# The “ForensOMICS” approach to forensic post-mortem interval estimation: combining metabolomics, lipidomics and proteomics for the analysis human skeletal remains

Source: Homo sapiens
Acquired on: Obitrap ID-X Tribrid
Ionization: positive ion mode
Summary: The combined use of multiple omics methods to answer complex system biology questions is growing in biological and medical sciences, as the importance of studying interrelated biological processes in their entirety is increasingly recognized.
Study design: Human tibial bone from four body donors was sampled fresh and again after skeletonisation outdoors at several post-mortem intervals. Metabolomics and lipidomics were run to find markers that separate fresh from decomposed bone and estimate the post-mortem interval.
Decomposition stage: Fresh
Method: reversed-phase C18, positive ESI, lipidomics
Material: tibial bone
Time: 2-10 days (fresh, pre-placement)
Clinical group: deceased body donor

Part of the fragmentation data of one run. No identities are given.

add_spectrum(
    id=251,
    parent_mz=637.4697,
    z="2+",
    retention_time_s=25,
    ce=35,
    mzs=[173.4609, 133.0859, 1269.0221, 871.1466, 250.4546, 729.6860, 307.1425, 273.9137, 328.4019, 230.0125, 181.8127, 148.0216, 116.6889, 139.7385],
    intensities=[100, 17, 12, 11, 9, 9, 9, 9, 8, 8, 7, 7, 7, 7]
)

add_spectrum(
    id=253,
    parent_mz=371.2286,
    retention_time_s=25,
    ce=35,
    mzs=[129.0546, 89.0597, 101.0598, 111.0442, 147.0653, 233.8603, 73.0598, 82.8992, 338.7686, 206.2606, 107.9760],
    intensities=[100, 79, 73, 62, 56, 52, 50, 50, 48, 47, 46]
)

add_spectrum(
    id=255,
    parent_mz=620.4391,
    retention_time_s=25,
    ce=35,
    mzs=[620.4419, 89.0597, 133.0860, 603.4116, 277.2172, 491.2842, 233.1905, 247.7838, 159.9798, 332.6700, 195.9826, 390.8167, 130.8965, 178.8911],
    intensities=[100, 31, 26, 25, 23, 18, 12, 12, 11, 10, 10, 10, 10, 10]
)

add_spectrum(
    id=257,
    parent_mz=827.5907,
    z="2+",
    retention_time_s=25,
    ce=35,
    mzs=[173.4590, 377.1318, 827.5845, 256.2091, 390.5583, 270.0266, 514.3301, 243.0733, 625.0909, 376.0945, 477.3276, 166.7090, 239.0495, 220.6793],
    intensities=[100, 9, 8, 8, 8, 8, 8, 8, 8, 8, 8, 7, 7, 7]
)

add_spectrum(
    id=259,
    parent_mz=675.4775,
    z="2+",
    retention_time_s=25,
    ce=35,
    mzs=[173.4654, 173.4559, 147.3611, 147.3508, 147.3411, 147.3710, 808.1619, 455.5209, 1111.8182, 177.1129, 598.7170, 603.9138, 519.0297, 651.5122],
    intensities=[100, 95, 95, 65, 45, 37, 37, 36, 36, 36, 35, 35, 34, 34]
)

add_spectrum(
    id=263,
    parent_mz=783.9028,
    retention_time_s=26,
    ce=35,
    mzs=[89.0596, 133.0860, 674.3743, 430.4720, 248.7521, 512.8311, 582.1411, 681.6392, 116.8435, 114.0609, 105.0770, 92.8664, 112.0204, 96.9948],
    intensities=[100, 86, 82, 70, 68, 66, 64, 63, 49, 43, 42, 41, 40, 39]
)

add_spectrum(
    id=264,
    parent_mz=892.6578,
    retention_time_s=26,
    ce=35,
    mzs=[892.6492, 693.8137, 889.7840, 407.8909, 739.2574, 537.6710, 166.9245, 229.2323, 133.0859, 178.8611, 162.0844, 175.9882, 189.2129, 105.0700],
    intensities=[100, 83, 83, 83, 80, 76, 70, 68, 68, 66, 60, 60, 59, 48]
)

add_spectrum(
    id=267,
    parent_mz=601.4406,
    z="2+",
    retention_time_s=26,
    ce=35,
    mzs=[133.0860, 173.4649, 173.4557, 177.1126, 585.4486, 416.2588, 554.7964, 793.2357, 257.9604, 218.4643, 221.1628, 134.0893, 420.7248, 153.1132],
    intensities=[100, 88, 69, 47, 37, 35, 32, 27, 26, 26, 26, 26, 25, 25]
)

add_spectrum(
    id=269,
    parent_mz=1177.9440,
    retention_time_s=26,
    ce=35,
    mzs=[771.9795, 1071.2719, 530.9229, 172.0311, 202.9474, 140.0997, 119.9324, 146.8532, 115.1405, 108.9761],
    intensities=[100, 95, 81, 78, 77, 74, 65, 60, 50, 50]
)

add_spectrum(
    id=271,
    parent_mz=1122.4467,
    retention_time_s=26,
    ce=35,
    mzs=[971.0463, 398.3122, 933.3099, 985.0832, 807.9442, 724.5945, 288.1999, 180.9762, 109.8637],
    intensities=[100, 99, 97, 89, 86, 81, 77, 69, 50]
)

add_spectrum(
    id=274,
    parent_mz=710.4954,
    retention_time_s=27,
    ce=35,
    mzs=[89.0604, 133.0867, 87.0445, 422.7106, 492.7448, 493.7430, 233.7676, 593.6035, 428.1791, 413.3595, 455.5188],
    intensities=[100, 64, 41, 40, 39, 36, 35, 35, 34, 34, 32]
)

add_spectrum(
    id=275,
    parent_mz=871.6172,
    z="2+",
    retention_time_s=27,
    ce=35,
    mzs=[173.4603, 788.2377, 215.2488, 403.4680, 788.5434, 337.3941, 242.3384, 492.4207, 419.4626, 533.8154, 429.6761, 256.5678, 196.8596, 199.8842],
    intensities=[100, 11, 11, 11, 11, 11, 10, 10, 10, 10, 9, 9, 9, 8]
)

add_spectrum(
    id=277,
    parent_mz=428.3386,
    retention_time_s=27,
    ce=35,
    mzs=[418.2913, 152.0257, 406.0274],
    intensities=[100, 96, 81]
)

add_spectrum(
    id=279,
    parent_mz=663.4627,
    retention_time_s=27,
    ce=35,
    mzs=[663.4659, 495.2666, 607.3928, 551.3303, 383.1424, 327.0782, 439.2036, 600.0554, 382.9135, 220.7593, 178.1358, 632.2039, 287.0692, 129.9601],
    intensities=[100, 27, 26, 18, 15, 10, 8, 5, 5, 5, 4, 4, 4, 4]
)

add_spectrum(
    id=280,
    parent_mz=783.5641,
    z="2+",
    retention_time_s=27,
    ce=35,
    mzs=[173.4574, 173.4664, 723.8008, 275.3540, 1409.4622, 908.0513, 1050.1637, 659.6334, 712.1550, 352.5856, 444.7011, 927.7195, 347.5552, 386.8806],
    intensities=[100, 39, 10, 10, 10, 9, 9, 9, 9, 9, 9, 9, 8, 8]
)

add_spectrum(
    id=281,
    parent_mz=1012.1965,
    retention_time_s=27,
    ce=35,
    mzs=[596.4818, 623.2009, 391.8965, 607.2737, 148.0130, 139.9090],
    intensities=[100, 96, 93, 91, 66, 64]
)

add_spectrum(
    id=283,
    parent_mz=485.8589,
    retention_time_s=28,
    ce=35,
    mzs=[89.0598, 91.0292, 331.1621, 409.9343, 103.0597, 108.8564, 253.8627, 388.0316],
    intensities=[100, 48, 47, 45, 45, 44, 42, 39]
)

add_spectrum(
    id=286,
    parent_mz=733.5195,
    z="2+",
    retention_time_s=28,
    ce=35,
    mzs=[173.4566, 173.4662, 1380.4601, 418.8738, 207.3487, 738.7171, 327.4637, 240.8123, 213.2387, 619.5724, 195.4124, 231.1066, 127.0768, 142.3936],
    intensities=[100, 49, 14, 13, 12, 12, 12, 11, 11, 11, 10, 10, 10, 9]
)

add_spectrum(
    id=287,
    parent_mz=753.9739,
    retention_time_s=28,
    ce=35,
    mzs=[133.0861, 720.0804, 89.0597, 228.0076, 292.1609, 258.2665, 244.8147, 149.1352, 147.0319, 94.0905, 104.0121, 121.8504, 91.0089],
    intensities=[100, 77, 69, 57, 57, 55, 50, 48, 44, 36, 35, 32, 31]
)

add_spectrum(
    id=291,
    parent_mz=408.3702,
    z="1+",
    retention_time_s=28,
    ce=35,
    mzs=[195.1230, 89.0599, 196.1266, 226.7706, 242.2197, 261.0782, 148.1323, 71.0855, 297.1046, 64.9888, 73.9333],
    intensities=[100, 48, 48, 42, 41, 40, 38, 38, 36, 35, 30]
)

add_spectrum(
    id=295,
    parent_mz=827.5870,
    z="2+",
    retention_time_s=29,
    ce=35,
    mzs=[173.4566, 147.3591, 173.4660, 147.3680, 147.3493, 1544.5229, 1609.1005, 737.3018, 1448.2513, 706.2943, 1525.2675, 151.5067, 282.1886, 147.3410],
    intensities=[100, 86, 49, 43, 38, 34, 33, 29, 29, 27, 25, 25, 24, 24]
)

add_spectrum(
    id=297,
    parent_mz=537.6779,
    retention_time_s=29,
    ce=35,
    mzs=[89.0598, 420.1555, 78.9255, 200.2255, 433.1821, 112.9813, 126.0241, 468.3734, 107.9271],
    intensities=[100, 63, 58, 57, 53, 48, 48, 46, 46]
)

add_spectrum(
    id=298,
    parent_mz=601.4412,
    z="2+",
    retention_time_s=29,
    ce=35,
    mzs=[173.4645, 173.4550, 133.0860, 416.2593, 585.4558, 417.7435, 474.9647, 242.3801, 192.3768, 371.3145, 312.3796, 190.5689, 273.2452, 175.2922],
    intensities=[100, 58, 55, 20, 20, 20, 17, 16, 16, 16, 15, 15, 14, 14]
)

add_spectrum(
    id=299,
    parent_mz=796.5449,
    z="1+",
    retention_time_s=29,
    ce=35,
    mzs=[796.5436, 227.2013, 488.2289, 543.2909, 345.6938, 261.7914, 118.0715, 126.8997, 133.0863, 94.9809, 98.9654, 89.0597],
    intensities=[100, 59, 31, 31, 29, 27, 27, 23, 21, 19, 17, 17]
)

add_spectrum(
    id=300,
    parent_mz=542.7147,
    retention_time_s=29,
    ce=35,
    mzs=[89.0598, 133.0859, 177.1126, 447.9919, 498.0470, 324.1498],
    intensities=[100, 98, 31, 29, 26, 26]
)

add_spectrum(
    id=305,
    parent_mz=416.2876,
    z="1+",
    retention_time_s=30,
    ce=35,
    mzs=[89.0597, 176.0646, 263.0142, 167.0673, 185.8252, 71.0195, 290.1669],
    intensities=[100, 73, 68, 67, 62, 61, 56]
)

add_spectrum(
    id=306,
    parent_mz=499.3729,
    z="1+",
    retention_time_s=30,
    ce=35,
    mzs=[89.0597, 164.9203, 294.8789, 475.0871, 419.1949, 249.0110, 193.8311, 215.7856, 232.1814, 323.9175],
    intensities=[100, 90, 71, 55, 54, 47, 46, 45, 44, 42]
)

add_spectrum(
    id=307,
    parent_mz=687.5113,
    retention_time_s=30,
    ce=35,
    mzs=[89.0597, 133.0860, 343.9218, 627.7323, 236.2646, 649.2887, 82.0576, 263.7976, 202.7641, 329.8928],
    intensities=[100, 66, 38, 36, 35, 34, 33, 32, 31, 31]
)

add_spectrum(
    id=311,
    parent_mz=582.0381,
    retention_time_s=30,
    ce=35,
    mzs=[89.0597, 133.0862, 283.2621, 238.9165, 537.5177, 82.9580, 114.0014, 271.8555, 395.8537, 535.3955, 110.8604, 136.1437, 110.9224],
    intensities=[100, 94, 58, 57, 51, 48, 47, 46, 46, 46, 45, 44, 41]
)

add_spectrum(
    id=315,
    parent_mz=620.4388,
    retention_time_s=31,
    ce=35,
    mzs=[620.4411, 89.0598, 603.4116, 133.0859, 277.2174, 321.2428, 399.6821, 180.8595, 136.8878, 117.8574, 182.8279, 391.7810, 160.8931, 161.8693],
    intensities=[100, 38, 38, 27, 16, 14, 13, 12, 12, 12, 12, 12, 11, 11]
)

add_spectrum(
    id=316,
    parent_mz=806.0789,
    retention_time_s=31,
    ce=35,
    mzs=[89.0598, 133.0862, 180.0956, 755.3050, 219.1235, 275.9715, 526.1795, 222.9710, 203.1067, 216.0115, 314.2508, 222.9275, 138.9930, 120.0452],
    intensities=[100, 99, 58, 57, 54, 53, 53, 52, 52, 51, 51, 49, 45, 36]
)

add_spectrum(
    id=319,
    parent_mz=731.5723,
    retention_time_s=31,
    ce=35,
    mzs=[89.0604, 133.0867, 721.6898, 554.3008, 341.7871, 261.7351, 177.1133, 242.1633, 627.8690, 495.1130, 200.9839],
    intensities=[100, 65, 44, 39, 38, 37, 37, 37, 36, 35, 33]
)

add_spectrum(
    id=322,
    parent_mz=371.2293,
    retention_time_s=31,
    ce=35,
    mzs=[129.0549, 89.0598, 228.1306, 101.0601, 150.1321, 133.1232],
    intensities=[100, 66, 54, 50, 42, 39]
)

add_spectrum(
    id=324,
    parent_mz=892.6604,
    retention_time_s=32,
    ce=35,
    mzs=[173.4649, 173.4553, 249.8993, 394.6011, 181.6419, 204.9702, 179.2864, 95.5341, 133.6674, 116.1517, 102.3211],
    intensities=[100, 75, 22, 21, 20, 19, 18, 15, 14, 13, 11]
)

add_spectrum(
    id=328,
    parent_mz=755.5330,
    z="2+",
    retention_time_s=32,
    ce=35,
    mzs=[173.4628, 133.0862, 173.4534, 177.1124, 757.4667, 705.9835, 1083.7509, 329.1983, 1249.5607, 358.2989, 182.5724, 305.5128, 277.5186, 243.7181],
    intensities=[100, 21, 17, 14, 11, 10, 10, 10, 9, 8, 8, 8, 8, 8]
)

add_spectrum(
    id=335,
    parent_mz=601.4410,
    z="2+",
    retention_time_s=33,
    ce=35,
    mzs=[173.4565, 133.0861, 173.4660, 416.2589, 177.1124, 585.3323, 585.4505, 482.3956, 561.0067, 689.3466, 221.1392, 212.3960, 391.7873, 206.3299],
    intensities=[100, 81, 51, 22, 18, 17, 17, 16, 15, 14, 14, 14, 14, 13]
)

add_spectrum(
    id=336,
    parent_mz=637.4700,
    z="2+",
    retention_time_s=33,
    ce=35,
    mzs=[173.4605, 845.1755, 936.2075, 234.1049, 446.2672, 133.0860, 456.5872, 367.5249, 190.2735, 146.3246, 119.5919],
    intensities=[100, 9, 8, 8, 8, 7, 7, 7, 6, 6, 5]
)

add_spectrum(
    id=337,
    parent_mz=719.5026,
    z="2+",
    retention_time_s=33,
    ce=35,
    mzs=[173.4599, 147.3606, 147.3497, 147.3706, 293.1469, 147.3410, 1290.6132, 554.5845, 682.5129, 1280.2451, 247.7263, 932.5485, 724.8787, 556.5235],
    intensities=[100, 42, 27, 20, 16, 15, 15, 15, 15, 15, 15, 14, 14, 13]
)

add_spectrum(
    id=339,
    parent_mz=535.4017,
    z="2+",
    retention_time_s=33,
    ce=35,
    mzs=[173.4618, 133.0861, 542.6100, 177.1122, 782.4829, 955.6960, 319.0790, 178.1152, 221.1392, 172.9734, 134.2356, 141.0876, 173.1175, 117.0917],
    intensities=[100, 24, 14, 14, 14, 13, 12, 11, 11, 9, 8, 8, 8, 8]
)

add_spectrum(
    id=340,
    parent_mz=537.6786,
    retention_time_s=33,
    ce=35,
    mzs=[89.0598, 434.9106, 76.9129, 436.4820, 254.9910, 133.0861, 172.1811],
    intensities=[100, 52, 45, 44, 44, 42, 42]
)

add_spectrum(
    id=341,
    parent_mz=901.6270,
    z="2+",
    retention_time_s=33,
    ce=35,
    mzs=[173.4606, 876.5532, 603.5377, 718.9711, 626.2231, 473.8965, 311.6169, 477.2586, 169.7977],
    intensities=[100, 14, 14, 13, 13, 12, 12, 12, 11]
)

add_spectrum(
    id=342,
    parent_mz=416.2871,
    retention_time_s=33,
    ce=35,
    mzs=[262.9114, 133.0862, 178.7831, 243.0366, 90.9630, 275.1078, 180.9031, 275.0597, 250.9721, 100.0671, 250.9118, 194.7996],
    intensities=[100, 98, 96, 96, 92, 87, 87, 86, 83, 80, 77, 75]
)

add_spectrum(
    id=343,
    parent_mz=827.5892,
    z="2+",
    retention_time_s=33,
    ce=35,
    mzs=[173.4578, 147.3557, 147.3655, 1574.7711, 147.3761, 701.1839, 147.3362, 1179.3636, 977.5954, 605.9344, 147.3466, 313.1310, 219.0804, 286.8787],
    intensities=[100, 53, 22, 21, 20, 18, 18, 17, 17, 16, 16, 16, 15, 15]
)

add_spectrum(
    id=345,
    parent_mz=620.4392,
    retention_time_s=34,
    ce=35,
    mzs=[620.4424, 277.2166, 89.0597, 603.4114, 233.1905, 133.0860, 219.0676, 223.9642, 124.1229, 219.1423, 78.9091],
    intensities=[100, 36, 31, 28, 22, 17, 13, 11, 11, 11, 10]
)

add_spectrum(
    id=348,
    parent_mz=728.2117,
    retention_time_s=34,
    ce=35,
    mzs=[89.0604, 133.0868, 87.0446, 258.1171, 354.2672, 151.1874, 609.9020, 580.7136, 362.8444, 119.8394, 211.0162],
    intensities=[100, 64, 50, 41, 41, 39, 39, 38, 36, 31, 31]
)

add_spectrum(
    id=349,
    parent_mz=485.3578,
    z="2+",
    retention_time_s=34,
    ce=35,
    mzs=[173.4586, 147.3542, 133.0859, 147.3631, 173.4678, 857.9257, 942.1637, 147.3831, 599.7821, 420.9181, 147.3726, 147.3439, 716.3894, 147.3352],
    intensities=[100, 38, 27, 23, 22, 19, 19, 18, 17, 17, 17, 17, 16, 15]
)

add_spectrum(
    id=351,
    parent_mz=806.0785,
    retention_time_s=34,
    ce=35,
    mzs=[133.0858, 89.0597, 488.6803, 792.7924, 573.6999, 189.8905, 170.9640, 152.1995],
    intensities=[100, 88, 78, 77, 75, 63, 55, 53]
)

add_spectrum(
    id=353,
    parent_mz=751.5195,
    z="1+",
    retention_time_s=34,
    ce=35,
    mzs=[751.5187, 264.1671, 479.2797, 747.6363, 456.7220, 440.0583, 339.9964, 174.8274, 107.8939],
    intensities=[100, 10, 10, 10, 9, 9, 8, 7, 5]
)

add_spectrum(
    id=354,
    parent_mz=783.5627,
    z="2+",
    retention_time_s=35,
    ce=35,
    mzs=[173.4628, 677.1749, 909.6187, 259.6667, 598.1230, 217.0128, 391.8625, 185.3187, 269.9609, 163.4224, 162.2725, 167.6739, 171.6824, 141.1414],
    intensities=[100, 12, 10, 10, 10, 10, 9, 9, 9, 8, 8, 8, 8, 7]
)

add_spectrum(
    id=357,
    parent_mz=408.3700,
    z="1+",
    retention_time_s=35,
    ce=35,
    mzs=[195.1228, 89.0597, 300.3162, 80.9481, 297.0636, 345.9883],
    intensities=[100, 69, 63, 43, 40, 38]
)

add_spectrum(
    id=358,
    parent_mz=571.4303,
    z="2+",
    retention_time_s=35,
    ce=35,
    mzs=[173.4584, 133.0860, 555.4376, 177.1121, 573.3658, 373.2350, 649.2643, 178.1155, 1079.9005, 232.9080, 999.6476, 436.8124, 390.8152, 788.8613],
    intensities=[100, 58, 28, 19, 14, 13, 13, 12, 12, 12, 12, 11, 11, 11]
)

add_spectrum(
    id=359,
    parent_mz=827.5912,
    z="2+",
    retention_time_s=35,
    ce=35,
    mzs=[173.4645, 173.4549, 1048.6819, 246.8581, 570.1038, 1360.8994, 340.2484, 307.1714, 221.6490, 211.3163, 156.7829],
    intensities=[100, 58, 17, 16, 15, 15, 14, 14, 13, 13, 11]
)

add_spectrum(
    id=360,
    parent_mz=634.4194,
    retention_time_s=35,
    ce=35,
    mzs=[151.1553, 415.8524, 168.9505, 324.7492, 482.3594, 112.0485],
    intensities=[100, 95, 87, 82, 78, 77]
)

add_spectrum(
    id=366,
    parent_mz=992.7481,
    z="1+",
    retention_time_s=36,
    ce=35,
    mzs=[642.6240, 543.7197, 639.8151, 355.0006, 271.9509, 397.7795, 182.8652, 197.0542, 213.9724, 162.9614, 141.9449, 109.0635, 107.8504],
    intensities=[100, 93, 89, 89, 85, 83, 77, 76, 75, 66, 59, 54, 54]
)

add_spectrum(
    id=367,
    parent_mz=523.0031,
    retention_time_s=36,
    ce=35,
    mzs=[89.0597, 486.7153, 133.0864, 133.8496, 225.1802, 293.9414, 143.8470, 96.0662],
    intensities=[100, 55, 54, 50, 46, 45, 45, 44]
)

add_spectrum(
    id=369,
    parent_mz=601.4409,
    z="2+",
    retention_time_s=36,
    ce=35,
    mzs=[173.4636, 133.0860, 173.4545, 177.1124, 481.8043, 781.6125, 201.1376, 350.3182, 135.0896, 222.4949, 212.9400, 172.9451, 158.7786, 159.8272],
    intensities=[100, 46, 34, 15, 15, 14, 14, 13, 12, 12, 11, 11, 11, 11]
)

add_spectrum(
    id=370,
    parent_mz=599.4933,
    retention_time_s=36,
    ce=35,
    mzs=[89.0598, 133.0858, 177.1117, 87.0442, 380.2690, 158.1254, 105.9385, 474.4946, 312.0932, 334.3165, 332.0251, 243.1233, 462.8512, 128.8294],
    intensities=[100, 82, 78, 64, 54, 53, 53, 52, 52, 52, 51, 51, 48, 46]
)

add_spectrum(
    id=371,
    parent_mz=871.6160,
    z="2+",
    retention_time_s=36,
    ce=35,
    mzs=[173.4647, 173.4551, 1661.7377, 339.8412, 776.2074, 341.8531, 227.4357, 1106.8247, 206.3604, 182.5279, 288.3389, 206.5919, 163.4404, 155.2507],
    intensities=[100, 78, 13, 13, 12, 12, 12, 11, 11, 11, 11, 10, 10, 10]
)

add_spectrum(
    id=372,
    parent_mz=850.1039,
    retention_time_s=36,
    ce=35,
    mzs=[133.0862, 292.1181, 680.5121, 691.6575, 808.8738, 89.0596, 113.0348, 96.8604, 101.1168],
    intensities=[100, 71, 66, 63, 62, 54, 46, 43, 37]
)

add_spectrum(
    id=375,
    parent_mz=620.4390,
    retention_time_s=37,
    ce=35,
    mzs=[620.4427, 603.4119, 133.0865, 277.2168, 233.1907, 89.0599, 121.0650, 165.0922, 470.6722, 262.3022, 340.3171, 149.8653],
    intensities=[100, 55, 41, 40, 37, 35, 30, 22, 19, 19, 16, 16]
)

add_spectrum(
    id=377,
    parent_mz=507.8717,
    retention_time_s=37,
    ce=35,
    mzs=[89.0597, 324.3258, 73.0285, 105.9467, 76.0471, 370.0335],
    intensities=[100, 47, 42, 40, 40, 38]
)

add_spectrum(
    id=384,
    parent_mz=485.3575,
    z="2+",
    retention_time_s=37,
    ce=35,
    mzs=[173.4624, 390.6047, 860.8699, 375.1561, 825.9091, 895.1066, 532.5857, 557.3845, 277.2437, 463.9066, 133.0859, 458.0099, 157.4305, 325.1604],
    intensities=[100, 8, 8, 8, 8, 8, 8, 7, 7, 7, 7, 7, 7, 6]
)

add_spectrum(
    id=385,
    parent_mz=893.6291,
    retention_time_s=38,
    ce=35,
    mzs=[555.0099, 797.6354, 540.8242, 346.1266, 217.0412, 712.9027, 190.9486, 108.8734, 107.8493],
    intensities=[100, 97, 89, 86, 85, 82, 79, 59, 53]
)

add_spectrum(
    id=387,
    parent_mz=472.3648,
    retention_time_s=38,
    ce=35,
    mzs=[89.0599, 75.9591, 386.3157, 231.2790, 96.9118, 113.9581, 345.0364],
    intensities=[100, 62, 51, 48, 48, 47, 44]
)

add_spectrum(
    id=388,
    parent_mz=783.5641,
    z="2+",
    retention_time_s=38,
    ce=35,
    mzs=[173.4641, 173.4544, 961.2146, 427.8981, 360.9045, 137.8804, 354.4880, 179.2773, 148.7799, 133.0862, 172.9353, 136.2913, 139.9535],
    intensities=[100, 38, 11, 11, 10, 10, 10, 9, 8, 8, 8, 7, 7]
)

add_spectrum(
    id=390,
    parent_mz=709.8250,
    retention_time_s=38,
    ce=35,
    mzs=[89.0604, 133.0868, 664.4652, 608.3990, 496.2752, 552.3377, 428.0231, 177.1143, 486.7751, 544.4050, 619.0910, 379.3198, 331.9058, 441.7585],
    intensities=[100, 62, 62, 52, 38, 31, 29, 29, 27, 27, 27, 27, 26, 26]
)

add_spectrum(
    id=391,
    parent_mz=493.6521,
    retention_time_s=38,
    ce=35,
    mzs=[89.0598, 133.0859, 335.4016, 229.9510, 470.7646, 180.7922],
    intensities=[100, 85, 48, 46, 45, 42]
)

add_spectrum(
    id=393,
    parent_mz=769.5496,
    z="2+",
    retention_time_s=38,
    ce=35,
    mzs=[133.0860, 173.4566, 173.4661, 177.1123, 341.3433, 221.1387, 769.5491, 761.5314, 385.3696, 1248.0566, 667.0290, 793.4272, 508.7834, 631.3516],
    intensities=[100, 84, 46, 43, 27, 17, 16, 16, 16, 15, 13, 13, 12, 11]
)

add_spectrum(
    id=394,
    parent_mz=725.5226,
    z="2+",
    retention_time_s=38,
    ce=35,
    mzs=[173.4612, 133.0860, 177.1125, 591.3615, 430.4293, 221.1395, 1366.1079, 531.1649, 375.3954, 200.8426, 383.8542, 779.6553, 389.9764, 223.0865],
    intensities=[100, 39, 20, 9, 9, 9, 9, 9, 9, 8, 8, 8, 8, 8]
)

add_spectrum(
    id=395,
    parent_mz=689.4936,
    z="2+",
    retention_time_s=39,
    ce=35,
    mzs=[173.4630, 133.0860, 177.1127, 504.3102, 1372.4810, 313.3113, 1234.1951, 353.1344, 739.7765, 953.0076, 247.1167, 150.9403, 279.7770, 184.0198],
    intensities=[100, 69, 29, 20, 17, 16, 16, 16, 15, 15, 15, 14, 14, 13]
)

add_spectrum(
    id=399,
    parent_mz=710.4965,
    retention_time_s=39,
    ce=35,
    mzs=[89.0602, 133.0866, 87.0447, 365.2924, 98.8965, 98.0649, 352.7281, 177.1129],
    intensities=[100, 88, 55, 47, 43, 41, 39, 36]
)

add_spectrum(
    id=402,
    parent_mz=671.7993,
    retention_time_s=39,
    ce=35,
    mzs=[133.0860, 89.0597, 87.0442, 177.1121, 103.0395, 368.4263, 199.0091, 178.2065],
    intensities=[100, 86, 39, 37, 34, 28, 27, 27]
)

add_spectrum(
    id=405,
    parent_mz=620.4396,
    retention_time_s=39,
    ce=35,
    mzs=[620.4421, 133.0861, 277.2170, 89.0598, 603.4120, 233.1903, 121.0652, 119.1447, 449.3156, 87.0086, 240.9416, 131.9388, 490.8528, 83.0835],
    intensities=[100, 35, 34, 34, 33, 14, 12, 11, 11, 10, 10, 9, 9, 9]
)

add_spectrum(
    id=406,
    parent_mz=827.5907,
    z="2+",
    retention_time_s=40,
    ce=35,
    mzs=[173.4617, 998.8460, 631.1791, 706.7813, 688.2439, 1550.9825, 473.4911, 336.8589, 395.5502, 200.0462, 962.5434, 288.4997, 434.1128, 190.3452],
    intensities=[100, 10, 8, 8, 8, 8, 7, 7, 7, 7, 7, 7, 7, 6]
)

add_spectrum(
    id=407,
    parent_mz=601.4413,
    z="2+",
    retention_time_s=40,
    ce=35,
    mzs=[173.4559, 173.4656, 133.0860, 416.2597, 948.4641, 564.3706, 322.2016, 177.1125, 417.2610, 1036.6587, 825.2493, 154.0155, 528.3375, 522.6271],
    intensities=[100, 87, 64, 26, 23, 21, 21, 19, 19, 19, 17, 16, 15, 15]
)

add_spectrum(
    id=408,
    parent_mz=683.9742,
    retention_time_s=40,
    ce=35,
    mzs=[173.4589, 89.0599, 210.0806, 115.3729, 96.1959, 82.2556, 83.9794],
    intensities=[100, 9, 8, 6, 6, 6, 6]
)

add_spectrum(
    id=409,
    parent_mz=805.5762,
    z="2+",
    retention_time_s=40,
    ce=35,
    mzs=[173.4620, 147.3602, 147.3509, 177.1126, 147.3706, 615.1138, 1372.3953, 147.3791, 147.3401, 1186.9520, 212.7620, 292.9206, 233.1307, 214.8970],
    intensities=[100, 44, 25, 21, 20, 18, 18, 16, 15, 15, 14, 14, 13, 13]
)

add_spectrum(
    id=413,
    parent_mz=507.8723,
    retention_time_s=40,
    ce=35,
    mzs=[89.0598, 177.1120, 133.0858, 246.9436, 281.7137, 405.7424, 163.8170],
    intensities=[100, 55, 49, 39, 35, 34, 34]
)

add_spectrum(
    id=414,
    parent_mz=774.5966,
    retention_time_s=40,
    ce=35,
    mzs=[774.5950, 133.0860, 89.0597, 765.1281, 333.7527, 613.3821, 408.9622, 601.3557, 576.2897, 310.2993, 178.2306, 139.1594, 87.0173],
    intensities=[100, 52, 41, 40, 38, 34, 34, 33, 31, 31, 26, 26, 16]
)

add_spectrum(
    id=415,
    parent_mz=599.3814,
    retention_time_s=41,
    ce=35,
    mzs=[89.0597, 133.0862, 315.0045, 315.2253, 78.0661, 104.8607, 545.1033, 189.1435, 216.2509, 159.2028],
    intensities=[100, 90, 45, 40, 37, 36, 35, 35, 35, 30]
)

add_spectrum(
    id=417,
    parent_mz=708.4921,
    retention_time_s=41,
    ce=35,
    mzs=[663.4600, 708.5004, 495.2711, 607.3967, 551.3338, 383.1442, 89.0603, 439.2069, 327.0812, 121.0655, 336.7731, 447.9707, 81.9409, 421.7269],
    intensities=[100, 81, 80, 69, 62, 39, 32, 29, 24, 17, 17, 17, 15, 14]
)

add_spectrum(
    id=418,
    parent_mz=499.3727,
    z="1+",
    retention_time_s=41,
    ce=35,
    mzs=[164.9206, 362.8656, 294.8780, 133.0859, 360.9423, 286.7576, 131.9477, 127.1190, 302.8332, 89.0598, 142.9535, 105.0268],
    intensities=[100, 84, 56, 46, 46, 44, 43, 43, 42, 41, 40, 39]
)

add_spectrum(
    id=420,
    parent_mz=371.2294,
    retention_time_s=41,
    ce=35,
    mzs=[129.0547, 147.0652, 70.8965, 268.2629, 111.0442, 317.2233, 151.8925, 173.1055],
    intensities=[100, 65, 58, 58, 55, 48, 48, 46]
)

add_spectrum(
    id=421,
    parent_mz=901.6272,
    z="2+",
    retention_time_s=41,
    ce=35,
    mzs=[173.4601, 147.3529, 147.3635, 147.3429, 559.8937, 147.3738, 403.7072, 1393.9062, 147.3824, 205.9114, 332.2013, 147.3334, 219.2136, 168.5944],
    intensities=[100, 33, 31, 18, 16, 16, 15, 14, 13, 13, 12, 11, 11, 11]
)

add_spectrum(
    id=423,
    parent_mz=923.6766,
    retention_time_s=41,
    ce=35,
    mzs=[133.0861, 923.6699, 272.8494, 285.6937, 593.7191, 230.7973, 170.9180, 238.1669, 113.0908],
    intensities=[100, 100, 43, 43, 42, 35, 34, 33, 22]
)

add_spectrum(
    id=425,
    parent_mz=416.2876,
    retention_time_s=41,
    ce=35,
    mzs=[173.4619, 133.0862, 89.0598, 80.1520, 225.5148, 97.5788, 294.1546, 82.2932, 194.4348, 133.5870, 88.4324, 145.5747, 72.1626],
    intensities=[100, 14, 10, 8, 7, 7, 7, 7, 6, 6, 6, 6, 6]
)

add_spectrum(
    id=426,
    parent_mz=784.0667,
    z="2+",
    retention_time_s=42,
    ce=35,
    mzs=[173.4606, 668.3726, 378.5648, 794.1227, 475.5743, 479.9455, 306.7810, 254.2764, 347.3562, 133.0856, 266.1030, 182.0651, 317.4773, 291.7196],
    intensities=[100, 13, 13, 11, 11, 11, 10, 10, 10, 10, 10, 10, 10, 9]
)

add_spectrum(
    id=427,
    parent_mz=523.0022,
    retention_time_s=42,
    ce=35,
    mzs=[89.0599, 289.2844, 263.0117, 216.8627, 129.1044, 223.7469, 340.8187, 161.9808, 315.9647],
    intensities=[100, 55, 52, 51, 51, 50, 49, 46, 46]
)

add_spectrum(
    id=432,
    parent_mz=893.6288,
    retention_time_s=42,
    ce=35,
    mzs=[763.1269, 891.4305, 500.3624, 808.2065, 576.8634, 656.8481, 133.0861, 224.1229, 140.9061, 165.8006, 169.1590, 110.1474, 101.1039],
    intensities=[100, 99, 97, 82, 82, 77, 76, 71, 69, 68, 62, 49, 47]
)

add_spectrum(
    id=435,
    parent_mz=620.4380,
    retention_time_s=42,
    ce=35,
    mzs=[620.4418, 603.4122, 133.0860, 277.2163, 89.0597, 233.1912, 87.0444, 89.8968, 321.2441, 238.2537, 166.8469],
    intensities=[100, 35, 31, 28, 28, 26, 14, 11, 10, 9, 9]
)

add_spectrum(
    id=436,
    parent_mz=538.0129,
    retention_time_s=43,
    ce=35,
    mzs=[89.0597, 133.0862, 517.6684, 393.0834, 150.0453, 199.9465, 277.2961],
    intensities=[100, 53, 42, 39, 38, 37, 35]
)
